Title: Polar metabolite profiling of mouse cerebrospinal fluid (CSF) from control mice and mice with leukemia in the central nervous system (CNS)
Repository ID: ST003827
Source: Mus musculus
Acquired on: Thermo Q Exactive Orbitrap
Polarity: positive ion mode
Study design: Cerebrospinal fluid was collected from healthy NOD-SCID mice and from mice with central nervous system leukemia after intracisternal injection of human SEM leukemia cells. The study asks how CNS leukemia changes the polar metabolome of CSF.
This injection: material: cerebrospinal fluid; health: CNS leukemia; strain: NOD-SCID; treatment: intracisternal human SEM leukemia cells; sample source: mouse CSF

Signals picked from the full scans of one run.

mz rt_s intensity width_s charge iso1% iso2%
102.128 11 3.0e6 13 - - -
154.990 25 2.6e5 22 - - -
118.086 32 2.5e6 12 - - -
74.114 32 2.0e5 13 - - -
144.982 37 2.7e6 36 - - -
88.076 37 1.2e6 10 - - -
300.169 37 2.0e5 74 - - -
144.982 46 2.7e6 6 - - -
130.159 46 2.1e6 9 - - -
272.137 50 2.3e5 76 - - -
146.980 52 1.4e6 92 1 5 -
154.990 52 3.2e5 25 - - -
114.091 56 6.3e5 56 - - -
102.128 61 1.2e6 46 - - -
144.982 74 2.7e6 33 - - -
124.087 76 1.1e6 94 - - -
85.076 76 4.5e5 7 - - -
98.071 76 2.4e5 7 - - -
122.081 79 2.8e6 101 - - -
74.098 82 4.4e5 21 - - -
130.159 85 1.6e6 21 - - -
171.113 92 2.9e6 49 - - -
118.086 92 2.6e6 34 - - -
417.919 97 6.9e5 11 3 80 -
403.916 97 4.1e5 10 3 54 -
313.942 97 2.8e5 11 - - -
491.795 98 1.8e6 10 2 52 -
328.199 98 1.4e6 11 3 65 -
288.687 98 1.2e6 10 2 25 -
288.938 98 8.2e5 11 - - -
576.368 98 7.4e5 18 2 72 -
309.523 98 6.6e5 10 3 60 -
498.802 98 5.1e5 10 2 56 -
520.798 98 3.7e5 8 2 61 -
347.534 98 3.4e5 10 - - -
448.776 98 2.6e5 6 - - -
389.241 98 2.6e5 7 3 48 -
626.877 98 2.3e5 8 - - -
513.790 98 2.0e5 8 - - -
351.242 100 2.5e6 10 3 65 -
